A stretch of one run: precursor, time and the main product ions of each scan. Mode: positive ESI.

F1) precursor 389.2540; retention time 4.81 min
133.1019 , 0.03; 159.1151 , 0.04; 173.1296 , 0.02; 175.1084 , 0.02; 197.1315 , 0.02; 353.2482 , 0.04; 387.2348 , 0.12; 389.2514 , 1.00

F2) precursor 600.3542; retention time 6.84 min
557.3015 , 0.02; 559.3310 , 0.22; 560.3373 , 0.05; 561.3389 , 0.02; 575.3277 , 0.02; 577.3426 , 1.00; 578.3462 , 0.33; 579.3465 , 0.08; 595.3538 , 0.14; 596.3584 , 0.06

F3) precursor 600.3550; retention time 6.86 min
557.3138 , 0.04; 559.2839 , 0.03; 559.3276 , 0.17; 560.3262 , 0.05; 561.3597 , 0.04; 575.3281 , 0.08; 577.2529 , 0.05; 577.3406 , 1.00; 578.3459 , 0.46; 579.3387 , 0.06; 595.3514 , 0.19; 596.3442 , 0.08; 597.4233 , 0.04

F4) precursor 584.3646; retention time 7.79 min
543.3349 , 0.19; 544.3386 , 0.06; 561.3458 , 1.00; 562.3480 , 0.40; 563.3510 , 0.06; 579.3569 , 0.17; 580.3609 , 0.05

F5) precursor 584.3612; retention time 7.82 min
279.2311 , 0.03; 543.3374 , 0.16; 544.3384 , 0.05; 545.3566 , 0.02; 561.3472 , 1.00; 562.3497 , 0.31; 563.3522 , 0.09; 579.3557 , 0.15; 580.3588 , 0.07; 581.3595 , 0.02

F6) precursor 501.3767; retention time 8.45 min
463.3228 , 0.03; 481.3252 , 0.02; 499.3401 , 0.18; 501.3755 , 1.00

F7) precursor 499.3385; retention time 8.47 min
133.0836 , 0.09; 372.2158 , 0.26; 373.2177 , 0.06; 497.3265 , 0.10; 499.3388 , 1.00

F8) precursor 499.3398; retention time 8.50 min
89.0614 , 0.16; 155.0127 , 0.16; 372.2206 , 0.54; 497.3411 , 0.21; 499.3418 , 1.00

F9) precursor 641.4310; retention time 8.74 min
117.0915 , 0.04; 639.4095 , 0.04; 641.4337 , 1.00

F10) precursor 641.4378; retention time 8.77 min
117.0906 , 0.07; 283.2682 , 0.05; 367.2426 , 0.05; 639.4348 , 0.05; 641.4360 , 1.00

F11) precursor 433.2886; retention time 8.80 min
169.0266 , 0.07; 178.9978 , 0.07; 187.0981 , 0.08; 188.1050 , 0.43; 189.1104 , 0.06; 194.9935 , 0.05; 202.1220 , 0.11; 203.1180 , 0.19; 214.1218 , 0.09; 216.1365 , 1.00; 217.1407 , 0.24; 231.1486 , 0.58; 232.1497 , 0.09; 256.1660 , 0.05; 258.1819 , 0.06; 333.1649 , 0.06; 348.1868 , 0.05; 349.1953 , 0.11; 350.1908 , 0.07; 361.1884 , 0.07; 372.1952 , 0.06; 373.2216 , 0.07; 375.2077 , 0.69; 376.2147 , 0.24; 377.2208 , 0.40; 378.2281 , 0.07; 387.2157 , 0.05; 389.2239 , 0.05; 391.2408 , 0.06; 403.2337 , 0.10; 404.2465 , 0.05; 416.2583 , 0.22; 417.2593 , 0.09; 418.2581 , 0.12; 419.2691 , 0.05; 433.2836 , 0.94

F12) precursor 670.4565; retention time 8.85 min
117.0905 , 0.06; 667.4487 , 0.03; 670.4572 , 1.00

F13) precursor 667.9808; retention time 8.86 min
117.0895 , 1.00; 133.0857 , 0.51; 175.1352 , 0.58; 313.2006 , 0.67; 665.4849 , 0.56

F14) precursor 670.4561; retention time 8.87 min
175.1295 , 0.05; 389.2479 , 0.04; 667.4756 , 0.03; 670.4550 , 1.00

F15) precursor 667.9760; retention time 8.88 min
117.0914 , 0.93; 665.4489 , 1.00

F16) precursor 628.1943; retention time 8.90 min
73.0479 , 0.07; 147.0646 , 0.03; 149.0459 , 0.08; 167.0538 , 0.04; 207.0323 , 0.07; 223.0626 , 0.59; 224.0640 , 0.11; 225.0431 , 0.19; 226.0448 , 0.06; 266.9986 , 0.15; 267.9985 , 0.04; 281.0508 , 0.19; 282.0524 , 0.06; 283.0493 , 0.03; 285.0088 , 0.29; 286.0096 , 0.07; 287.0041 , 0.04; 297.0805 , 0.08; 299.0620 , 0.39; 300.0622 , 0.11; 301.0589 , 0.05; 341.0175 , 0.09; 355.0692 , 1.00; 356.0695 , 0.32; 357.0685 , 0.19; 358.0678 , 0.04; 359.0278 , 0.17; 360.0288 , 0.05; 361.0265 , 0.04; 371.1003 , 0.22; 372.1028 , 0.09; 373.0965 , 0.05; 429.0894 , 0.10; 430.0904 , 0.04; 445.1163 , 0.04; 625.3998 , 0.03

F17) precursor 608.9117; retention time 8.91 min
73.0494 , 0.08; 87.0448 , 0.21; 168.0645 , 0.08; 203.1266 , 0.08; 285.0069 , 0.14; 309.2878 , 0.07; 341.0156 , 0.08; 355.0684 , 0.29; 356.0714 , 0.14; 429.0837 , 0.07; 547.2700 , 0.23; 548.2787 , 0.14; 588.3939 , 0.22; 588.8920 , 0.13; 605.4457 , 0.12; 606.4838 , 0.09; 607.2898 , 1.00; 607.3890 , 0.08

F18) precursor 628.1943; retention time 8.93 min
73.0482 , 0.11; 147.0653 , 0.03; 149.0450 , 0.07; 167.0561 , 0.05; 207.0313 , 0.07; 223.0633 , 0.56; 224.0637 , 0.13; 225.0434 , 0.21; 226.0434 , 0.06; 266.9994 , 0.12; 268.0020 , 0.03; 281.0504 , 0.20; 282.0487 , 0.05; 283.0469 , 0.03; 285.0092 , 0.35; 286.0096 , 0.06; 287.0092 , 0.04; 297.0834 , 0.05; 299.0612 , 0.42; 300.0620 , 0.11; 301.0612 , 0.05; 341.0190 , 0.11; 342.0171 , 0.03; 355.0696 , 1.00; 356.0701 , 0.36; 357.0673 , 0.17; 358.0670 , 0.04; 359.0286 , 0.19; 360.0304 , 0.06; 361.0252 , 0.04; 371.0995 , 0.20; 372.1014 , 0.08; 373.0895 , 0.05; 429.0890 , 0.11; 430.0912 , 0.03; 625.4014 , 0.03

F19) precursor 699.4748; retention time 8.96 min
117.0898 , 0.05; 175.1355 , 0.04; 186.1232 , 0.04; 311.2935 , 0.06; 697.3759 , 0.03; 699.4774 , 1.00

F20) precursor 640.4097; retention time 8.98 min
87.0445 , 0.13; 475.2905 , 0.02; 617.4054 , 0.05; 617.9058 , 0.05; 618.4035 , 0.02; 640.4094 , 1.00

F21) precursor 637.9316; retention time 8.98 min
87.0443 , 0.96; 175.1321 , 0.37; 203.1277 , 0.74; 341.1929 , 0.53; 569.6570 , 0.29; 617.4038 , 0.97; 617.9066 , 0.87; 618.4108 , 0.35; 635.1500 , 1.00; 635.3788 , 0.37; 635.4341 , 0.50; 636.1487 , 0.42; 636.4006 , 0.29

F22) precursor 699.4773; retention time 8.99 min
87.0437 , 0.03; 117.0895 , 0.05; 175.1296 , 0.05; 233.1733 , 0.03; 313.2035 , 0.02; 699.4788 , 1.00

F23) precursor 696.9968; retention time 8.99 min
117.0918 , 1.00; 175.1333 , 0.58; 186.1256 , 0.36; 694.4702 , 0.45; 695.4685 , 0.71

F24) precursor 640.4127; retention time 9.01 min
87.0452 , 0.08; 475.2880 , 0.03; 617.4016 , 0.03; 617.9088 , 0.04; 637.4125 , 0.03; 640.4089 , 1.00

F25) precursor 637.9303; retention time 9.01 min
87.0449 , 1.00; 203.1347 , 0.20; 617.4067 , 0.60; 617.9130 , 0.32; 635.4189 , 0.34

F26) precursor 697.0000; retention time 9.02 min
117.0894 , 0.72; 175.1338 , 1.00; 693.4565 , 0.84; 693.5043 , 0.59; 694.4711 , 0.62

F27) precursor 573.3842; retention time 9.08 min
101.0711 , 1.00; 184.8871 , 0.07; 460.8094 , 0.06

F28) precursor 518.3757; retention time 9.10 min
305.1306 , 0.24; 361.1925 , 1.00; 362.1963 , 0.18; 417.2533 , 0.49; 418.2563 , 0.15; 451.3758 , 0.07; 473.3151 , 0.27; 474.3188 , 0.09; 515.3568 , 0.24; 516.3582 , 0.07

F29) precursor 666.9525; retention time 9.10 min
87.0433 , 1.00; 646.4247 , 0.42; 646.9270 , 0.25; 663.4556 , 0.51; 664.4697 , 0.53; 665.4492 , 0.30

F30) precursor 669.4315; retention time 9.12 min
87.0446 , 0.14; 203.1320 , 0.03; 646.4202 , 0.05; 646.9241 , 0.04; 647.4341 , 0.03; 669.4294 , 1.00

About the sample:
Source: Mus musculus
Instrument: maXis
Preparation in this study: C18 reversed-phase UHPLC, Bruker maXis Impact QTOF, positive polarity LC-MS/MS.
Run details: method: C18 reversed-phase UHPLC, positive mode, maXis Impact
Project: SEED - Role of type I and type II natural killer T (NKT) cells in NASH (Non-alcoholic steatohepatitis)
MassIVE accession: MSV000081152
